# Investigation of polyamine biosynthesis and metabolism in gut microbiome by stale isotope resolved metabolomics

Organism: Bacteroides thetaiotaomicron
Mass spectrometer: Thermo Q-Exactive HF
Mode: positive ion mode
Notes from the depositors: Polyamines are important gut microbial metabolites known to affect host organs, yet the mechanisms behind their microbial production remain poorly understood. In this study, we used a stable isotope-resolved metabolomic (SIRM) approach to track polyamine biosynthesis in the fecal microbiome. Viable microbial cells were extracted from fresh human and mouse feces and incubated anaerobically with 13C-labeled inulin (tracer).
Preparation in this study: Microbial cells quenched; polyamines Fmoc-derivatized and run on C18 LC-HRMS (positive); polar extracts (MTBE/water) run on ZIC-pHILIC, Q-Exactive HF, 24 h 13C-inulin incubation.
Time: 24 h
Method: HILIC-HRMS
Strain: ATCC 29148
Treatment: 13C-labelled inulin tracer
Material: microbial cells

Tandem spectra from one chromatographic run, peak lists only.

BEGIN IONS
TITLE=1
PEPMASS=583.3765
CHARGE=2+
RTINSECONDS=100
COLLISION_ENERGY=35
81.0704 20
84.0813 45
102.0917 60
123.1170 63
159.0652 22
184.1696 28
202.1074 93
216.1230 100
282.2789 23
284.1855 27
285.1805 33
476.3167 26
485.2861 19
583.3767 61
END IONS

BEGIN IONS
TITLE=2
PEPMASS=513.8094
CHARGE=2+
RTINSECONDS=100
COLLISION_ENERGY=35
81.0704 24
84.0813 33
89.0602 29
102.0917 39
123.1170 78
159.0651 27
202.1072 100
216.1229 85
246.1334 47
284.1855 23
284.6830 42
285.1816 23
406.7489 34
513.8085 40
END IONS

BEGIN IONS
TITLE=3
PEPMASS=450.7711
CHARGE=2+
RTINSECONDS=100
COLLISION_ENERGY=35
81.0705 22
84.0813 25
102.0918 14
114.0914 13
120.0576 100
123.1170 73
143.0941 16
145.0496 24
159.0652 20
184.1332 17
202.1073 84
216.1230 65
284.1854 23
699.4061 15
END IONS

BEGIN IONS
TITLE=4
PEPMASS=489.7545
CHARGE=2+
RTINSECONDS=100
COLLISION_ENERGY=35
81.0704 21
84.0813 23
118.0687 39
120.0576 30
123.1170 76
145.0497 22
159.0650 16
202.1073 100
216.1229 76
284.1854 17
285.1806 23
318.1729 22
449.7761 34
450.2777 21
END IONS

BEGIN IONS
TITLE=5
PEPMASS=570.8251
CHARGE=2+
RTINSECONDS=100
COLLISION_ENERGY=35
81.0705 20
84.0813 23
89.0602 23
123.1170 62
145.0496 18
159.0653 51
202.1073 75
216.1230 100
284.6836 22
285.1814 19
346.1498 16
360.1653 23
391.7433 24
463.7645 20
END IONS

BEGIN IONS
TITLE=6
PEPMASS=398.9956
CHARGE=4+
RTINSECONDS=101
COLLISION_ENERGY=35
123.1170 59
143.0941 46
145.0496 28
157.0497 12
184.1333 21
193.1389 11
202.1073 100
216.1231 30
245.1496 14
246.1339 16
284.1859 17
284.6830 21
285.1820 13
346.1490 13
END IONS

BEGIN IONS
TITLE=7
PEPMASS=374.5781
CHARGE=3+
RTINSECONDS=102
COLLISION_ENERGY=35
81.0704 21
84.0813 16
102.0917 17
123.1170 60
143.0941 34
145.0495 21
171.1253 20
184.1331 18
202.1073 100
216.1229 36
245.1494 11
250.1542 13
284.1854 13
284.6832 11
END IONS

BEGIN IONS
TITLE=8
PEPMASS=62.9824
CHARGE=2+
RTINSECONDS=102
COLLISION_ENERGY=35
51.6458 14
54.0554 18
54.0883 17
55.9742 15
56.0215 18
56.2048 14
62.9824 100
65.1424 13
67.3996 14
102.9551 14
112.3519 15
120.1152 16
END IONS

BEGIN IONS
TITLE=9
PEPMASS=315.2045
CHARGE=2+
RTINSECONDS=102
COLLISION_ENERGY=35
81.0704 34
102.0918 88
123.1170 92
143.0941 66
145.0495 45
193.1385 84
193.6406 18
202.1074 100
215.1519 15
246.1335 43
265.1592 33
302.1956 19
315.2042 35
446.2384 19
END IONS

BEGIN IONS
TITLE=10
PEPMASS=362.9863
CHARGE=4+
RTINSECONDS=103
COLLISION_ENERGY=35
102.0917 24
123.1170 55
143.0941 45
145.0496 18
184.1332 25
193.1386 19
202.1074 100
216.1230 31
245.1495 15
283.2631 13
284.1856 14
284.6833 22
302.1962 18
340.3207 14
END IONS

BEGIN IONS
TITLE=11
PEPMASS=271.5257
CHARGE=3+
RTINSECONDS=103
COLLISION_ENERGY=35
81.0705 35
84.0814 22
102.0917 55
114.5653 15
120.0576 18
123.1171 82
143.0940 51
145.0497 28
146.1176 12
193.1384 37
202.1074 100
215.1517 19
245.1493 13
302.1961 19
END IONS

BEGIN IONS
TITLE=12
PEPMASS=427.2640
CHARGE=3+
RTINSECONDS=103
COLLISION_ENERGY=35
123.1170 57
143.0941 43
145.0495 16
159.0652 20
184.1332 27
202.1073 100
216.1230 89
250.1542 28
284.1856 17
284.6830 27
285.1833 19
355.8906 17
356.2252 15
485.2862 14
END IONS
